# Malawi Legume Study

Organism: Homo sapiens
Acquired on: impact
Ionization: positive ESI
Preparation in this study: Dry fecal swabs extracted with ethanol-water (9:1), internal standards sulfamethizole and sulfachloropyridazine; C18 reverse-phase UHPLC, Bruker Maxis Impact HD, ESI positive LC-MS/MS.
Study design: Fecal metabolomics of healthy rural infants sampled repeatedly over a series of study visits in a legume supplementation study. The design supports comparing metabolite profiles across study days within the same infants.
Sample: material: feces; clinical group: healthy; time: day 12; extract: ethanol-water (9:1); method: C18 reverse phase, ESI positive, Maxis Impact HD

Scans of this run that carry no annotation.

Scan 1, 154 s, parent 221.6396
mz: 79.053 95.048 102.082 107.049 107.088 108.052 121.064 122.948 129.981 139.102 141.056 144.080 146.064 164.991 176.070 188.074 189.109 204.979 205.133 206.086 206.118 207.126
Abundance: 240 146 186 10000 173 579 419 186 146 206 213 220 206 186 173 220 160 160 206 160 4597 180

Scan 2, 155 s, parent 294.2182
mz: 107.046 115.040 146.159 148.994 160.051 171.012 172.075 198.962 204.063 206.060 206.118 207.119 220.137 237.107 238.036 245.923 275.166 277.195 283.018 283.104 292.205 294.221
Abundance: 821 704 616 792 1173 645 616 909 645 645 2786 850 1378 674 587 850 733 2961 587 733 1027 10000

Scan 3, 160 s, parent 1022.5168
mz: 167.121 245.152 266.179 294.185 342.205 343.124 343.205 442.208 467.213 475.186 618.124 635.372 636.384 636.418 652.570 653.324 655.546 681.325 682.307 762.019 925.583 1022.509
Abundance: 1462 2347 1632 1938 8774 1021 2754 1259 1021 1599 1055 1599 986 1190 1122 1259 1122 1327 1224 1394 1055 10000

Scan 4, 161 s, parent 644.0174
mz: 97.027 116.069 192.063 244.098 295.158 332.000 338.996 416.983 445.454 449.020 451.249 496.667 544.016 572.804 572.841 577.300 605.609 621.075 641.006 641.337 642.462 644.009
Abundance: 844 875 812 906 875 906 812 812 1156 812 969 1000 812 906 906 906 938 938 844 906 844 10000

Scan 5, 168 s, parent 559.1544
mz: 100.049 144.043 159.096 162.055 163.059 164.084 164.991 181.101 190.054 191.099 206.111 208.051 334.100 344.150 374.248 425.659 500.253 512.487 516.892 522.011 532.820 555.954
Abundance: 689 733 778 10000 1200 667 778 1133 2512 978 845 911 1155 667 711 822 689 978 711 667 733 800

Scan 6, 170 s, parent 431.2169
mz: 86.097 122.037 123.043 137.059 148.099 156.076 165.053 179.073 236.128 250.146 253.150 254.157 259.074 262.965 267.170 268.172 306.008 343.087 363.372 397.659 429.220 431.215
Abundance: 722 612 958 1130 691 1146 534 1083 2952 2025 1256 628 581 612 2292 722 534 706 549 549 581 10000

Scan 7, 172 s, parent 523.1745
mz: 80.948 117.030 145.029 149.062 177.055 178.061 206.108 249.145 250.141 251.145 257.012 265.160 267.172 328.085 345.107 350.059 374.152 424.087 443.213 444.218 448.919 523.171
Abundance: 1052 1449 2559 1151 8096 1528 734 754 2262 992 1071 1270 4504 774 1409 674 695 695 1528 754 853 10000

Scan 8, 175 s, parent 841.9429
mz: 169.092 204.073 227.135 245.149 253.104 293.194 342.203 365.215 478.285 486.258 492.345 533.051 541.319 576.224 622.029 668.670 689.042 738.968 745.111 750.419 780.791 839.378
Abundance: 952 1079 920 4316 1270 1079 10000 1587 1079 1206 1111 1333 1047 984 1143 1079 952 920 1174 952 984 1206

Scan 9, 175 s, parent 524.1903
mz: 106.041 115.077 145.012 145.030 149.059 177.055 178.062 185.124 195.115 257.010 267.168 270.178 283.092 328.084 332.909 345.107 346.696 362.069 376.151 395.040 443.214 487.303
Abundance: 1019 1019 955 1720 2007 10000 1274 1051 955 1019 2739 1083 1019 1051 1019 1019 923 955 988 1083 1528 1146

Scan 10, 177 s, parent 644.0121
mz: 140.067 148.100 153.037 204.084 215.143 335.095 342.198 403.155 490.788 507.033 509.724 524.155 530.099 530.183 553.133 555.720 585.288 597.310 628.307 632.609 638.665 641.016
Abundance: 4625 4923 5522 4029 5372 5372 5522 4029 4327 4776 5372 4625 6119 5968 6564 4180 4776 6417 5074 4327 6417 10000

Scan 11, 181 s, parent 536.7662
mz: 112.072 115.042 135.083 149.055 156.100 161.098 177.055 206.118 213.163 282.037 295.107 370.122 393.342 433.985 438.387 440.265 462.260 485.911 527.764 528.163 528.265 528.762
Abundance: 840 1323 588 651 672 588 819 693 609 630 1113 1030 756 651 966 630 798 714 10000 630 7627 4580

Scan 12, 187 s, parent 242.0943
mz: 122.040 137.057 138.066 173.020 179.004 179.991 181.004 181.122 183.072 187.066 195.142 197.015 205.968 207.060 208.062 215.023 225.042 227.042 229.087 231.104 235.084 242.094
Abundance: 1824 1353 823 823 676 647 706 676 941 735 970 735 676 735 823 735 883 823 1500 676 883 10000

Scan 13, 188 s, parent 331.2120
mz: 105.032 112.089 112.989 123.117 145.100 149.061 172.038 175.091 183.086 188.077 219.018 256.079 264.088 265.116 274.930 289.105 289.134 292.941 312.044 313.712 329.199 331.209
Abundance: 372 506 417 342 387 1652 327 372 342 357 327 327 357 327 387 491 685 342 461 387 2262 10000

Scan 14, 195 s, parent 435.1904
mz: 105.035 117.071 177.095 197.072 198.966 205.019 211.149 218.087 218.135 237.040 291.170 298.176 354.393 369.915 391.877 393.169 399.384 402.092 403.201 415.242 433.177 435.193
Abundance: 861 831 771 950 831 771 771 891 831 1098 831 831 831 1127 831 831 801 861 742 891 771 10000

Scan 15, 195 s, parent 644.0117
mz: 110.072 178.016 212.971 231.180 245.119 270.190 328.151 354.070 393.974 400.011 441.461 460.533 491.092 496.988 510.127 537.905 547.375 600.293 633.296 641.354 641.751 644.009
Abundance: 712 844 792 818 950 871 1161 792 871 739 923 871 765 739 739 1082 1029 844 792 818 976 10000

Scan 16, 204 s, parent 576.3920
mz: 91.033 161.136 162.097 165.067 166.088 176.013 246.174 258.921 273.132 299.137 318.096 330.062 347.095 376.740 395.985 452.882 453.037 475.510 516.168 528.146 574.781 576.384
Abundance: 1161 871 1129 903 839 936 1097 936 968 871 839 1451 839 839 903 1420 839 1129 903 1451 936 10000

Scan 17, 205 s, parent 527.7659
mz: 188.085 189.126 214.128 234.115 328.910 344.131 355.091 381.188 397.304 426.041 433.139 441.267 441.963 448.842 455.929 460.099 483.762 507.132 508.960 515.520 518.763 527.761
Abundance: 1333 1100 1200 933 933 1067 1166 1100 1033 1166 1234 1533 1533 1000 1200 1333 967 1600 1133 1133 1267 10000

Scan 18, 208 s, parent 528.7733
mz: 92.043 115.040 116.078 145.047 161.136 163.060 193.100 197.027 259.080 287.021 295.105 297.029 345.131 350.411 405.686 416.351 457.208 457.711 479.135 519.766 520.263 528.773
Abundance: 211 373 246 218 282 225 232 211 261 246 345 303 225 225 239 648 916 380 232 317 535 10000

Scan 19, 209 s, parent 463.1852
mz: 201.088 207.116 231.739 268.988 271.137 281.949 303.036 321.180 344.421 345.146 358.065 370.066 379.983 384.896 393.959 404.861 414.339 422.858 458.025 461.177 461.294 463.189
Abundance: 844 584 563 714 563 649 606 649 563 671 671 563 606 1234 584 563 584 541 649 693 866 10000

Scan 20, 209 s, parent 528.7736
mz: 124.113 126.127 133.048 133.103 142.933 161.142 163.060 199.151 295.105 320.173 358.177 377.111 422.053 450.194 457.206 474.189 518.610 519.767 520.277 520.760 521.794 528.771
Abundance: 127 141 190 127 134 176 226 204 162 134 134 134 127 159 374 123 159 610 194 289 127 10000

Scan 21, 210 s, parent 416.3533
mz: 100.112 121.100 133.101 144.079 161.133 162.927 164.146 167.152 170.095 202.115 211.149 239.179 257.036 273.219 290.104 301.156 331.393 389.395 398.342 399.345 413.336 416.355
Abundance: 475 459 720 521 1225 490 429 429 490 459 444 459 429 1240 1164 444 459 505 1026 1026 505 10000

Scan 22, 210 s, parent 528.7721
mz: 85.033 86.096 127.040 145.045 147.035 163.059 164.066 192.065 203.050 314.168 334.167 361.121 375.156 416.356 455.129 457.210 496.129 498.121 519.158 519.778 520.262 528.772
Abundance: 159 120 210 130 116 239 159 127 134 159 130 159 141 275 127 130 167 120 120 156 210 10000

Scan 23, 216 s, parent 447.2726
mz: 121.064 125.060 134.925 144.061 157.104 182.112 192.062 195.137 205.011 216.112 219.003 228.980 238.055 266.032 315.076 317.232 329.026 343.112 346.901 388.142 409.047 444.116
Abundance: 5108 5957 5319 7022 6384 5319 5319 5319 6384 5746 6595 6810 6168 5530 5530 10000 5746 6384 6384 5746 5530 6384

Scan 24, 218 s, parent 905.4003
mz: 190.051 194.095 206.928 299.144 329.968 363.142 429.296 439.314 447.147 468.937 489.188 592.672 605.057 686.633 707.192 708.499 740.957 787.204 812.425 853.630 885.396 905.398
Abundance: 912 1647 823 1147 941 765 765 970 941 823 912 941 1059 883 853 883 912 794 883 883 794 10000

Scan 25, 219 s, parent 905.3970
mz: 256.854 268.078 297.164 299.138 375.068 449.789 483.253 489.199 519.211 520.445 597.218 611.240 613.724 623.549 639.241 661.455 719.343 771.182 793.306 865.204 872.356 905.391
Abundance: 339 456 421 374 351 386 468 444 339 351 714 655 421 351 468 503 386 409 468 421 374 10000

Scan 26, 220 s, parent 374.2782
mz: 98.985 107.090 121.100 165.072 185.133 187.148 197.131 211.150 240.095 245.154 249.167 261.186 287.900 308.006 319.249 321.257 337.249 338.248 355.266 356.258 369.133 374.280
Abundance: 1039 1068 1335 1632 1454 1127 1425 1454 1750 1098 1127 1721 1068 1395 1306 1098 3057 1454 10000 1899 1306 2612

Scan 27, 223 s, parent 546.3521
mz: 147.027 156.083 191.141 202.025 227.144 251.748 279.133 312.953 325.193 326.118 394.209 416.042 432.025 463.068 465.060 472.217 492.315 502.168 528.348 529.361 535.770 546.360
Abundance: 757 1305 836 1332 1619 1018 914 862 914 809 783 836 1436 1018 940 914 1279 783 940 783 1071 10000

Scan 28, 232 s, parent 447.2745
mz: 101.071 113.101 136.041 169.996 254.114 276.025 307.076 318.036 325.094 327.091 329.220 336.084 371.080 394.168 402.218 407.056 409.122 426.850 427.221 435.199 437.743 445.255
Abundance: 5777 8668 7109 6223 5332 7109 6668 6446 6000 6223 8446 7332 8446 6000 10000 6223 6223 6223 7554 7332 7109 5332

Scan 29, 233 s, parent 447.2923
mz: 97.062 124.075 137.062 149.130 159.092 168.003 175.154 177.053 212.092 253.025 253.155 275.959 286.888 336.995 396.370 409.214 411.305 412.485 426.702 432.109 445.302 447.297
Abundance: 499 533 430 447 413 637 499 482 430 551 430 516 413 620 465 516 688 602 568 447 1309 10000

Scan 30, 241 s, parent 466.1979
mz: 89.059 147.094 177.053 225.111 235.009 331.133 332.099 375.279 379.151 390.150 393.006 397.313 400.706 403.179 404.155 406.178 406.216 408.195 419.070 430.300 450.192 466.195
Abundance: 651 752 651 752 651 691 894 854 651 874 651 1483 691 1077 691 915 651 651 813 712 691 10000

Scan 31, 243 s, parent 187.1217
mz: 84.960 93.023 113.047 149.140 163.116 163.940 177.021 180.961 181.954 187.122
Abundance: 1057 543 657 600 2856 514 1000 800 571 10000

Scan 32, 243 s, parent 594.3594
mz: 162.096 164.069 166.074 168.064 186.079 204.087 266.113 308.014 329.067 341.112 343.166 344.173 355.263 411.155 479.247 497.143 527.209 543.887 548.934 566.993 591.325 592.324
Abundance: 973 1642 1125 1428 1732 4863 1003 973 973 1155 10000 1824 1307 1459 1003 1003 1520 1064 1094 1003 5928 5532

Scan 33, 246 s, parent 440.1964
mz: 145.033 177.056 182.839 228.097 250.065 265.160 282.101 291.135 308.089 308.152 313.201 318.019 325.109 328.240 339.031 339.223 355.104 362.007 397.177 398.692 438.196 438.263
Abundance: 1931 10000 668 668 693 2054 891 2104 718 743 718 817 3242 718 792 743 916 693 842 891 842 743

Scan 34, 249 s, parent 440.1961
mz: 86.098 145.030 161.061 177.055 178.057 183.121 261.154 263.186 291.128 297.110 308.071 309.077 338.312 348.290 351.087 358.154 359.226 365.286 402.197 403.027 422.157 440.192
Abundance: 480 2059 635 10000 975 480 449 495 696 464 1486 557 650 495 1146 464 557 1223 604 449 495 480

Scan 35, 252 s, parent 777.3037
mz: 133.104 240.125 265.142 285.125 299.138 300.140 301.155 303.132 355.268 467.885 475.182 568.337 578.318 599.895 601.266 629.136 659.257 680.433 743.225 766.827 773.656 775.237
Abundance: 629 806 609 1434 10000 746 668 1140 766 609 1886 629 746 589 2671 629 648 589 668 746 609 589

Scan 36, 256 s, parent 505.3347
mz: 84.081 162.112 213.168 244.820 247.088 260.108 295.204 296.674 306.669 326.180 337.104 419.670 426.065 439.986 455.160 457.996 466.713 475.064 481.213 490.165 503.320 505.335
Abundance: 211 338 197 226 197 204 211 197 211 289 204 240 409 226 247 331 204 211 226 233 458 10000

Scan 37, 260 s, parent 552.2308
mz: 136.925 170.112 237.083 345.170 355.267 395.224 396.234 413.233 414.243 430.241 431.244 432.252 450.259 472.414 493.192 510.016 511.199 512.209 529.219 530.214 531.223 547.222
Abundance: 1013 657 800 781 622 3125 622 3606 1830 800 3394 1119 640 693 2397 710 6304 1599 10000 2825 1652 693

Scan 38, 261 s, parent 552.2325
mz: 134.060 149.134 163.151 201.165 252.089 267.088 357.281 395.224 396.231 413.239 414.247 431.252 449.255 493.194 494.197 511.205 512.203 513.207 529.216 530.215 531.222 547.223
Abundance: 410 670 430 730 430 960 780 2150 1010 3679 1420 2571 790 3721 880 4890 1370 530 10000 1670 940 930

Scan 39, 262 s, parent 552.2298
mz: 163.148 269.106 303.127 349.064 357.282 395.232 396.228 413.237 414.241 431.248 432.259 471.094 493.196 494.196 497.342 511.143 511.208 512.204 513.217 529.216 530.213 531.213
Abundance: 701 664 554 618 526 1984 867 6040 1937 2676 821 489 3018 1116 609 591 3662 1458 544 10000 3101 1042

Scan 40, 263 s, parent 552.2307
mz: 162.134 201.170 251.092 279.130 361.064 395.223 413.235 414.241 431.247 432.248 432.275 449.256 450.259 493.195 494.199 496.983 511.203 512.199 529.214 530.218 531.222 547.237
Abundance: 614 557 397 387 434 1332 6411 1946 2700 482 387 887 434 1974 916 387 4919 784 10000 2607 2144 822

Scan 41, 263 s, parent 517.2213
mz: 142.940 162.115 178.064 185.091 189.163 215.147 229.937 271.171 304.275 357.288 362.113 444.980 454.127 464.079 494.560 495.257 497.281 509.251 514.278 515.312 515.339 517.223
Abundance: 7368 677 807 781 807 807 781 729 833 1641 703 833 755 755 911 938 859 807 807 781 1094 10000

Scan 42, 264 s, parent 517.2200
mz: 117.034 130.010 136.991 142.937 147.113 160.949 166.087 175.145 239.186 244.032 245.046 246.079 247.003 305.167 312.977 357.179 478.220 497.251 499.326 508.762 515.338 517.224
Abundance: 392 473 375 10000 392 620 457 424 473 408 440 408 408 408 392 392 440 506 408 408 392 7095

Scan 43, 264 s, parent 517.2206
mz: 109.104 136.125 142.939 160.949 161.134 198.971 235.122 304.282 313.167 357.282 369.101 426.391 437.001 437.264 443.960 444.452 450.988 480.225 495.064 499.343 515.289 517.221
Abundance: 755 671 10000 1929 671 734 755 859 671 1488 650 671 629 1279 650 692 650 629 608 818 713 9141

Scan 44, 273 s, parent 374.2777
mz: 145.101 157.102 159.117 173.133 185.132 199.150 209.133 213.164 227.145 227.180 239.180 245.154 247.169 254.204 255.209 273.186 319.240 337.254 355.264 356.267 357.268 374.279
Abundance: 464 236 656 236 442 557 233 734 314 477 804 819 240 492 273 345 271 687 10000 2747 386 1137

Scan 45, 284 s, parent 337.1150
mz: 123.082 133.065 172.991 179.121 180.101 200.055 229.098 232.929 237.925 240.064 243.113 248.938 251.168 303.726 304.132 312.775 316.147 325.651 329.685 331.216 333.222 335.225
Abundance: 3664 2818 3944 4508 6906 3241 3664 2959 4085 5919 3944 3523 2959 3523 5919 3241 4649 4367 4932 10000 3523 2959

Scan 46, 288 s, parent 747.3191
mz: 271.148 281.146 299.138 300.145 301.143 349.091 357.286 417.003 461.188 462.199 463.200 501.957 540.811 571.207 585.275 605.101 629.990 661.647 703.014 704.266 705.010 747.319
Abundance: 977 658 10000 1053 733 639 620 564 3853 1015 883 771 602 771 1015 714 639 583 583 639 658 827

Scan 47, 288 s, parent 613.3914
mz: 111.120 141.017 150.062 161.133 177.047 189.164 190.959 215.182 283.245 297.266 365.325 383.294 383.334 384.336 385.330 401.340 413.234 493.190 511.198 529.211 552.236 577.372
Abundance: 700 1768 681 1437 681 847 773 939 939 718 1492 1086 10000 2394 976 847 1510 1528 1344 811 792 1381

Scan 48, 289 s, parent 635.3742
mz: 177.022 180.091 204.095 248.919 258.060 324.215 345.152 383.338 414.672 419.925 447.174 451.189 459.348 460.357 461.346 477.370 498.170 527.314 559.197 584.100 633.346 635.370
Abundance: 944 885 1091 944 914 885 1327 1003 944 914 1180 944 6313 1534 1268 1121 914 1033 944 974 1033 10000

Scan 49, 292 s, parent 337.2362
mz: 85.027 86.098 102.060 110.117 119.086 160.082 177.094 195.106 196.033 227.060 227.177 257.067 275.015 288.881 294.021 303.150 303.182 305.124 305.970 314.003 317.179 337.236
Abundance: 657 747 627 597 895 836 627 657 806 836 985 567 657 747 895 895 1194 747 806 925 1254 10000

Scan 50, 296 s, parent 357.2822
mz: 107.085 135.117 147.122 149.132 151.112 151.977 161.135 163.075 163.153 164.151 175.147 201.163 215.188 243.185 244.289 257.234 275.202 300.966 312.114 324.170 347.136 357.283
Abundance: 756 901 1395 1774 727 814 814 727 785 785 1309 1105 1395 756 756 1047 814 1047 901 872 930 10000

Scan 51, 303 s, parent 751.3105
mz: 98.982 162.049 185.075 216.092 255.209 337.222 354.892 356.996 437.194 437.524 438.197 469.017 476.271 522.175 550.808 562.117 567.274 628.214 674.667 685.236 688.074 709.371
Abundance: 651 755 833 677 703 677 651 781 10000 807 2839 833 1094 755 1042 781 651 781 677 651 859 651

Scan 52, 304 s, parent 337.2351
mz: 81.071 114.917 120.074 127.005 144.097 184.075 197.011 202.040 206.929 222.896 245.095 272.861 278.886 285.025 295.048 299.014 300.881 313.201 314.111 317.178 317.698 335.011
Abundance: 8530 5882 7061 6767 7061 8824 7648 9412 5882 5588 6767 7061 7942 6767 5882 5294 5882 6473 10000 8824 6179 6179

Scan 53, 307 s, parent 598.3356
mz: 97.067 120.065 141.017 155.012 162.053 190.049 203.082 208.063 237.006 305.008 311.139 335.048 337.291 341.306 348.154 355.220 355.262 356.254 373.266 419.071 577.258 583.327
Abundance: 1433 1033 1133 1234 3032 2333 1100 10000 1200 1466 1300 1200 1133 2467 967 967 2734 1367 1067 1200 1000 1100

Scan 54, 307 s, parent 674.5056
mz: 117.090 118.097 136.013 170.121 175.137 184.076 195.023 299.134 309.004 321.961 347.979 429.681 437.110 461.355 465.271 479.290 501.347 514.187 574.430 597.348 605.061 674.499
Abundance: 2373 2457 2373 2288 2373 2119 2457 3813 2119 2373 2966 2119 2542 3135 2203 2203 2373 2373 2542 2288 2119 10000

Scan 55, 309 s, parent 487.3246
mz: 116.078 135.963 144.100 152.925 162.110 163.113 195.135 231.057 279.090 353.155 370.050 373.934 429.227 438.467 447.216 448.206 455.040 467.245 472.918 473.125 485.282 487.328
Abundance: 786 1204 1073 942 3508 1230 733 707 707 1230 681 786 916 733 942 1021 759 707 681 837 1439 10000

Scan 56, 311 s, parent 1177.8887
mz: 161.134 175.150 181.122 189.164 195.139 201.165 215.180 247.170 257.226 275.201 339.270 357.280 358.284 359.286 375.290 376.293 393.301 749.575 767.583 785.595 786.597 787.601
Abundance: 116 168 109 104 175 132 186 150 111 187 292 10000 2466 298 891 219 139 171 129 3132 1599 432

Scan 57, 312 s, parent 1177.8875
mz: 161.133 175.148 195.140 201.167 203.181 215.178 275.202 276.206 289.219 339.274 340.274 357.279 358.283 359.288 375.291 376.296 393.302 749.572 767.589 785.595 786.597 787.597
Abundance: 170 151 223 163 106 191 181 121 108 304 126 10000 2466 380 1104 363 167 155 141 3015 1394 573

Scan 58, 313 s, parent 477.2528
mz: 98.097 121.101 160.089 160.992 240.989 356.947 357.285 395.230 413.238 414.263 417.287 422.010 423.184 431.244 432.249 449.254 450.263 451.254 454.082 467.268 474.742 475.242
Abundance: 465 465 529 497 481 465 673 1266 1810 529 481 513 625 3333 1138 10000 3574 513 481 2949 561 577

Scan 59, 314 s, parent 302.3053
mz: 83.083 113.063 128.117 163.146 203.004 223.047 234.144 238.958 246.247 252.264 253.065 255.000 268.941 270.274 274.898 277.933 279.023 279.060 290.107 302.308
Abundance: 879 659 604 549 714 632 934 522 467 632 714 824 467 687 549 439 824 549 1126 10000

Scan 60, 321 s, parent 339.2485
mz: 121.102 131.005 144.059 149.024 172.951 196.124 216.052 246.994 247.129 256.021 261.005 273.174 280.933 294.024 294.940 297.048 303.287 304.943 311.152 336.967 337.104 337.231
Abundance: 934 692 1107 761 692 1107 865 1384 969 1177 692 969 900 1730 900 761 761 692 1280 1315 10000 2041

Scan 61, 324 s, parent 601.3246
mz: 123.104 146.061 155.011 163.061 183.134 234.939 250.167 251.086 286.274 291.195 335.069 341.306 342.308 349.946 421.277 430.812 431.317 454.003 551.625 562.133 565.317 583.324
Abundance: 942 876 1071 844 1006 876 876 909 909 1104 1039 10000 3572 974 1753 1331 876 1136 1136 1169 1493 2305

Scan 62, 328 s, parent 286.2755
mz: 96.093 109.101 112.990 159.001 163.087 164.939 201.043 201.169 217.074 220.850 228.897 240.271 248.074 248.230 257.266 267.050 268.222 268.263 268.303 286.278
Abundance: 823 488 701 640 671 640 610 1006 488 701 610 1097 1647 610 549 823 732 854 854 10000

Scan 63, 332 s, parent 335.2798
mz: 83.084 85.101 98.106 107.051 126.054 129.083 133.091 134.095 141.164 163.005 185.188 187.127 197.968 202.012 233.228 250.935 264.938 267.085 270.971 277.080 310.292 315.377
Abundance: 3621 4655 3447 4655 3447 7242 9311 5516 4137 2758 3276 4826 4826 3792 5689 3792 3966 4137 10000 4137 3966 3621
